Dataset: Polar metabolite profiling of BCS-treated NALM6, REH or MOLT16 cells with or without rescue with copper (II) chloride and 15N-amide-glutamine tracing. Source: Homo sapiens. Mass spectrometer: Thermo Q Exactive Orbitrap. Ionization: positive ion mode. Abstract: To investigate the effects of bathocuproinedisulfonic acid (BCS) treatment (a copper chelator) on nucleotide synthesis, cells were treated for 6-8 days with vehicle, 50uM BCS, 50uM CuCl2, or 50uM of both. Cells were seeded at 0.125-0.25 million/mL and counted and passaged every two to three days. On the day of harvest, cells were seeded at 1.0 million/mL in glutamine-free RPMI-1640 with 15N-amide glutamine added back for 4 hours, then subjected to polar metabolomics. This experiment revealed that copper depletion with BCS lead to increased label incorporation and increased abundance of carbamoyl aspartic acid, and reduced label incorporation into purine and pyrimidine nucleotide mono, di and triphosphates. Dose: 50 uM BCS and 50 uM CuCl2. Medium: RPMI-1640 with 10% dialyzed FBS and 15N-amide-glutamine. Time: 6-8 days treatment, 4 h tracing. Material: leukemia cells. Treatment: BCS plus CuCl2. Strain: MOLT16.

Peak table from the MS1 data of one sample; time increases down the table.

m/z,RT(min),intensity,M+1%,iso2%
888.735,19.09,3.7e5,-,-
938.276,19.09,3.5e5,-,-
918.264,19.09,3.3e5,-,-
593.330,19.09,3.3e5,-,-
311.218,19.09,2.8e5,-,-
381.902,19.09,2.8e5,-,-
991.256,19.09,2.3e5,-,-
834.283,19.09,2.3e5,-,-
635.318,19.09,2.1e5,-,-
100.752,19.09,2.0e5,-,-
85.219,19.09,1.9e5,-,-
813.771,19.11,7.4e5,-,-
656.799,19.11,7.1e5,-,-
932.700,19.11,7.0e5,-,-
954.679,19.11,6.4e5,-,-
740.781,19.11,5.6e5,-,-
667.791,19.11,5.3e5,-,-
969.773,19.11,4.9e5,-,-
896.281,19.11,4.6e5,-,-
812.300,19.11,4.3e5,70,-
677.306,19.11,4.1e5,-,-
709.780,19.11,3.9e5,-,-
413.265,19.11,3.7e5,-,-
781.298,19.11,3.5e5,-,-
526.831,19.11,3.3e5,-,-
316.919,19.11,3.2e5,-,-
70.315,19.11,3.1e5,-,-
666.320,19.11,2.9e5,-,-
633.346,19.11,2.8e5,-,-
73.196,19.11,2.8e5,-,-
70.754,19.11,2.8e5,-,-
317.914,19.11,2.8e5,-,-
77.643,19.11,2.4e5,-,-
79.647,19.11,2.4e5,-,-
438.831,19.11,2.3e5,-,-
941.714,19.11,2.2e5,-,-
590.855,19.13,6.9e5,-,-
866.754,19.13,6.8e5,-,-
926.782,19.13,6.6e5,-,-
802.779,19.13,6.3e5,-,-
675.334,19.13,6.1e5,-,-
886.760,19.13,6.1e5,-,-
907.273,19.13,5.1e5,-,-
655.328,19.13,4.9e5,-,-
823.291,19.13,4.7e5,143,-
789.815,19.13,3.9e5,-,-
72.758,19.13,3.8e5,-,-
82.026,19.13,3.6e5,-,-
624.327,19.13,3.6e5,-,-
634.846,19.13,3.5e5,-,-
75.200,19.13,3.2e5,-,-
719.299,19.13,3.2e5,-,-
82.089,19.13,2.6e5,-,-
994.700,19.13,2.3e5,-,-
571.348,19.13,2.0e5,-,-
885.288,19.13,1.9e5,-,-
98.310,19.13,1.8e5,-,-
862.806,19.16,7.3e5,-,-
497.856,19.16,6.9e5,-,-
442.900,19.16,6.2e5,-,-
594.803,19.16,6.0e5,-,-
583.809,19.16,5.9e5,-,-
848.713,19.16,5.7e5,-,-
393.862,19.16,4.9e5,-,-
644.337,19.16,4.6e5,66,-
128.966,19.16,4.5e5,-,-
728.319,19.16,4.5e5,66,-
398.883,19.16,4.3e5,-,-
717.327,19.16,3.7e5,-,-
759.315,19.16,3.6e5,-,-
981.734,19.16,3.5e5,-,-
106.972,19.16,3.2e5,-,-
695.846,19.16,3.1e5,-,-
226.905,19.16,2.8e5,-,-
802.813,19.16,2.5e5,-,-
740.813,19.16,2.4e5,-,-
357.907,19.16,2.4e5,-,-
86.974,19.16,1.5e5,-,-
128.992,19.18,8.5e5,-,-
84.964,19.18,6.1e5,-,-
466.855,19.18,6.1e5,-,-
128.916,19.18,5.9e5,-,-
699.791,19.18,5.3e5,57,-
477.845,19.18,5.3e5,-,-
170.950,19.18,5.0e5,-,-
771.778,19.18,4.8e5,-,-
980.263,19.18,3.5e5,-,-
613.836,19.18,3.0e5,-,-
168.940,19.18,2.9e5,-,-
638.795,19.18,2.8e5,-,-
136.062,19.18,2.3e5,-,-
689.767,19.18,2.3e5,-,-
75.200,19.18,1.6e5,-,-
84.532,19.18,1.4e5,-,-
655.830,19.21,8.7e5,51,-
274.897,19.21,8.2e5,-,-
979.763,19.21,7.7e5,-,-
910.719,19.21,7.0e5,-,-
572.850,19.21,4.4e5,-,-
711.751,19.21,4.2e5,-,-
739.310,19.21,4.1e5,137,-
274.889,19.21,4.0e5,-,-
488.869,19.21,3.6e5,-,-
510.851,19.21,3.0e5,-,-
440.942,19.21,2.6e5,-,-
889.742,19.21,2.3e5,-,-
235.012,19.21,2.1e5,-,-
107.641,19.21,1.3e5,-,-
970.741,19.23,6.7e5,-,-
292.875,19.23,5.1e5,-,-
340.863,19.23,4.3e5,-,-
133.079,19.23,3.0e5,-,-
234.907,19.25,9.1e5,-,-
687.796,19.25,8.4e5,-,-
74.096,19.25,8.3e5,-,-
855.759,19.25,4.9e5,-,-
708.308,19.25,4.0e5,-,-
234.901,19.25,3.7e5,-,-
621.852,19.25,3.6e5,-,-
686.826,19.25,3.5e5,-,-
128.943,19.25,3.4e5,-,-
163.112,19.25,2.5e5,-,-
908.744,19.25,2.3e5,-,-
89.107,19.25,1.9e5,-,-
571.849,19.28,7.6e5,-,-
128.938,19.28,6.2e5,-,-
128.971,19.28,4.2e5,-,-
286.927,19.28,3.0e5,-,-
158.097,19.28,2.6e5,-,-
722.775,19.28,2.6e5,-,-
700.762,19.28,2.6e5,-,-
123.055,19.30,2.1e5,-,-
128.974,19.30,2.1e5,-,-
678.780,19.30,1.8e5,-,-
815.744,19.30,1.2e5,-,-
266.172,19.33,3.3e5,-,-
358.879,19.33,2.9e5,-,-
209.973,19.33,2.2e5,-,-
765.735,19.33,1.4e5,-,-
163.133,19.33,1.3e5,-,-
119.086,19.35,6.0e5,-,-
128.994,19.35,4.2e5,-,-
447.347,19.35,2.2e5,-,-
416.000,19.35,2.1e5,-,-
213.160,19.35,1.9e5,-,-
877.741,19.35,1.8e5,-,-
273.167,19.35,1.4e5,-,-
150.027,19.35,1.4e5,-,-
290.240,19.35,1.4e5,-,-
484.843,19.35,1.4e5,-,-
102.091,19.35,1.2e5,-,-
279.158,19.38,3.1e5,-,-
202.922,19.38,1.5e5,-,-
101.071,19.38,1.4e5,-,-
115.123,19.38,1.2e5,-,-
292.907,19.40,1.7e5,-,-
261.130,19.40,1.6e5,-,-
420.318,19.40,1.6e5,-,-
329.004,19.40,1.3e5,-,-
941.713,19.40,1.1e5,-,-
120.972,19.40,1.1e5,-,-
72.081,19.40,8.2e4,-,-
179.064,19.42,2.2e5,-,-
167.082,19.42,2.2e5,-,-
217.104,19.42,1.3e5,-,-
444.850,19.42,1.0e5,-,-
189.196,19.42,9.6e4,-,-
90.091,19.42,7.3e4,-,-
74.097,19.45,7.3e5,-,-
433.330,19.45,1.5e5,-,-
112.112,19.45,8.7e4,-,-
352.898,19.45,8.0e4,-,-
206.067,19.45,6.7e4,-,-
228.195,19.47,1.8e5,-,-
141.139,19.47,1.4e5,-,-
212.165,19.47,1.3e5,-,-
215.223,19.47,1.1e5,-,-
762.760,19.47,9.3e4,-,-
835.754,19.47,8.2e4,-,-
141.066,19.47,7.2e4,-,-
88.022,19.50,1.3e5,-,-
793.761,19.50,1.3e5,-,-
751.768,19.50,1.1e5,-,-
206.943,19.50,9.3e4,-,-
708.309,19.50,8.1e4,-,-
132.089,19.50,7.9e4,-,-
198.149,19.50,7.6e4,-,-
120.089,19.50,6.8e4,-,-
313.142,19.50,6.6e4,-,-
155.082,19.50,6.6e4,-,-
135.081,19.52,7.5e5,-,-
140.972,19.52,4.2e5,-,-
327.007,19.52,1.6e5,-,-
239.148,19.52,1.5e5,-,-
195.123,19.52,1.5e5,-,-
393.289,19.52,1.2e5,-,-
242.175,19.52,7.5e4,-,-
180.964,19.55,4.6e5,-,-
214.090,19.55,2.0e5,-,-
296.130,19.55,1.2e5,-,-
144.982,19.55,1.2e5,-,-
824.762,19.55,9.5e4,-,-
124.087,19.55,8.7e4,-,-
251.185,19.55,8.1e4,-,-
113.071,19.55,7.6e4,-,-
128.107,19.55,7.5e4,-,-
86.060,19.55,6.3e4,-,-
128.949,19.57,7.9e5,-,-
203.223,19.57,9.0e4,-,-
74.060,19.60,1.2e5,-,-
125.071,19.62,1.4e5,-,-
651.823,19.62,7.6e4,-,-
172.141,19.62,6.6e4,-,-
84.044,19.62,6.4e4,-,-
735.805,19.65,9.1e4,-,-
914.761,19.65,8.2e4,-,-
945.756,19.65,8.1e4,-,-
925.752,19.65,6.0e4,-,-
613.776,19.65,5.9e4,-,-
820.730,19.67,1.2e5,-,-
788.784,19.67,9.0e4,-,-
777.793,19.67,8.2e4,-,-
798.744,19.67,8.0e4,-,-
746.796,19.67,8.0e4,-,-
830.778,19.67,7.8e4,-,-
589.824,19.67,7.8e4,-,-
620.821,19.67,7.3e4,-,-
693.811,19.67,7.2e4,-,-
861.775,19.67,7.2e4,-,-
704.803,19.67,6.8e4,-,-
642.805,19.67,6.7e4,-,-
673.801,19.67,6.6e4,-,-
684.792,19.67,6.0e4,-,-
819.786,19.67,6.0e4,-,-
608.777,19.70,1.6e5,-,-
816.783,19.70,8.9e4,-,-
662.814,19.70,8.1e4,-,-
701.798,19.70,7.9e4,-,-
780.707,19.70,7.5e4,-,-
984.747,19.70,7.0e4,-,-
144.921,19.70,6.6e4,-,-
776.761,19.70,6.4e4,-,-
161.096,19.70,6.2e4,-,-
309.226,19.70,5.8e4,-,-
462.820,19.72,6.2e5,-,-
502.813,19.72,3.7e5,-,-
568.783,19.72,3.6e5,-,-
306.263,19.72,2.6e5,23,-
440.837,19.72,2.0e5,-,-
608.803,19.72,1.9e5,-,-
692.780,19.72,1.9e5,-,-
399.249,19.72,1.8e5,20,-
670.802,19.72,1.8e5,-,-
546.805,19.72,1.6e5,-,-
630.782,19.72,1.6e5,-,-
674.742,19.72,1.6e5,-,-
714.763,19.72,1.4e5,-,-
922.748,19.72,1.2e5,-,-
732.800,19.72,1.2e5,-,-
652.766,19.72,1.1e5,-,-
564.838,19.72,1.1e5,-,-
754.779,19.72,1.0e5,-,-
838.760,19.72,9.9e4,-,-
736.747,19.72,9.0e4,-,-
900.765,19.72,8.9e4,-,-
436.840,19.72,7.0e4,-,-
842.705,19.72,6.7e4,-,-
396.847,19.75,9.1e5,-,-
524.821,19.75,1.8e5,-,-
586.820,19.75,1.7e5,-,-
502.839,19.75,1.7e5,-,-
224.912,19.75,1.6e5,-,-
648.819,19.75,1.3e5,-,-
480.856,19.75,1.3e5,-,-
542.858,19.75,1.1e5,-,-
268.901,19.75,1.0e5,-,-
136.084,19.75,8.5e4,-,-
190.050,19.75,8.3e4,-,-
330.875,19.75,8.0e4,-,-
228.909,19.75,7.7e4,-,-
938.724,19.75,6.1e4,-,-
792.735,19.75,5.8e4,-,-
334.873,19.77,3.2e5,-,-
418.855,19.77,2.4e5,-,-
158.154,19.77,2.1e5,-,-
312.891,19.77,1.5e5,-,-
624.773,19.77,1.2e5,-,-
690.717,19.77,1.1e5,-,-
708.755,19.77,1.1e5,-,-
396.873,19.77,1.0e5,-,-
668.741,19.77,9.9e4,-,-
624.748,19.77,9.6e4,-,-
276.195,19.77,9.5e4,-,-
144.934,19.77,9.3e4,-,-
770.753,19.77,8.4e4,-,-
752.718,19.77,7.4e4,-,-
854.734,19.77,5.9e4,-,-
478.793,19.80,4.2e5,-,-
584.757,19.80,2.3e5,-,-
518.787,19.80,2.1e5,-,-
540.795,19.80,1.1e5,-,-
664.793,19.80,1.1e5,-,-
730.739,19.80,1.1e5,-,-
562.776,19.80,1.1e5,-,-
602.795,19.80,1.0e5,-,-
646.756,19.80,1.0e5,-,-
186.918,19.80,8.0e4,-,-
748.769,19.80,7.0e4,-,-
120.066,19.80,6.3e4,-,-
412.821,19.82,5.5e5,-,-
600.732,19.82,1.8e5,-,-
456.812,19.82,1.7e5,-,-
434.829,19.82,1.5e5,-,-
686.772,19.82,1.4e5,-,-
374.826,19.82,1.1e5,-,-
161.050,19.82,1.1e5,-,-
518.813,19.82,1.0e5,-,-
662.731,19.82,1.0e5,-,-
414.819,19.82,9.7e4,-,-
144.922,19.82,9.7e4,-,-
724.729,19.82,8.6e4,-,-
706.693,19.82,8.4e4,-,-
746.714,19.82,8.2e4,-,-
684.711,19.82,8.0e4,-,-
445.977,19.82,7.2e4,-,-
196.938,19.82,7.1e4,-,-
768.692,19.82,6.0e4,-,-
480.792,19.82,5.7e4,-,-
372.828,19.85,7.4e5,-,-
494.768,19.85,3.5e5,-,-
350.847,19.85,2.5e5,-,-
170.097,19.85,1.9e5,-,-
308.855,19.85,1.6e5,-,-
496.831,19.85,1.2e5,-,-
702.747,19.85,1.1e5,-,-
640.748,19.85,1.0e5,-,-
556.766,19.85,1.0e5,-,-
239.139,19.85,9.8e4,-,-
618.765,19.85,9.7e4,-,-
580.812,19.85,9.6e4,-,-
578.751,19.85,9.2e4,-,-
680.763,19.85,8.9e4,-,-
496.766,19.85,7.5e4,-,-
762.685,19.85,6.0e4,-,-
534.762,19.87,1.4e5,-,-
616.702,19.87,1.1e5,-,-
596.787,19.87,1.1e5,-,-
534.787,19.87,9.6e4,-,-
656.723,19.87,9.6e4,-,-
632.677,19.87,9.4e4,-,-
558.829,19.87,8.7e4,-,-
157.134,19.87,6.7e4,-,-
740.705,19.87,6.7e4,-,-
205.086,19.87,6.5e4,-,-
144.932,19.87,6.5e4,-,-
156.946,19.87,6.2e4,-,-
802.703,19.87,6.1e4,-,-
164.067,19.90,2.2e5,-,-
472.786,19.90,1.8e5,-,-
130.050,19.90,1.6e5,-,-
450.804,19.90,1.3e5,-,-
550.736,19.90,1.3e5,-,-
390.801,19.90,1.3e5,-,-
202.892,19.90,1.2e5,-,-
574.804,19.90,1.0e5,-,-
430.793,19.90,9.7e4,-,-
678.701,19.90,9.4e4,-,-
512.740,19.90,8.1e4,-,-
198.186,19.90,7.2e4,-,-
160.894,19.90,6.5e4,-,-
388.803,19.92,5.5e5,-,-
428.795,19.92,4.9e5,-,-
510.742,19.92,3.0e5,-,-
123.040,19.92,2.4e5,-,-
171.113,19.92,2.2e5,-,-
172.133,19.92,1.6e5,-,-
80.954,19.92,1.4e5,-,-
328.865,19.92,1.2e5,-,-
412.846,19.92,1.0e5,-,-
696.738,19.92,9.7e4,-,-
718.721,19.92,9.5e4,-,-
244.883,19.92,7.8e4,-,-
594.725,19.92,7.4e4,-,-
672.697,19.92,7.2e4,-,-
756.674,19.92,6.9e4,-,-
778.658,19.92,6.4e4,-,-
197.017,19.92,5.9e4,-,-
716.659,19.92,5.8e4,-,-
444.769,19.95,2.8e5,-,-
612.757,19.95,1.3e5,-,-
184.181,19.95,8.3e4,-,-
160.895,19.95,7.7e4,-,-
446.768,19.95,7.6e4,-,-
160.909,19.95,6.5e4,-,-
796.693,19.95,6.2e4,-,-
694.675,19.95,5.9e4,-,-
368.818,19.95,5.8e4,-,-
322.831,19.97,9.3e5,-,-
88.076,19.97,6.3e5,-,-
366.820,19.97,2.3e5,-,-
526.717,19.97,1.9e5,-,-
250.050,19.97,1.6e5,-,-
406.774,19.97,1.1e5,-,-
138.920,19.97,1.0e5,-,-
650.714,19.97,1.0e5,-,-
550.762,19.97,1.0e5,-,-
428.820,19.97,9.9e4,-,-
610.695,19.97,7.3e4,-,-
462.742,19.97,7.0e4,-,-
528.714,19.97,6.7e4,-,-
834.653,19.97,5.7e4,-,-
1048.775,28.01,9.5e4,73,29
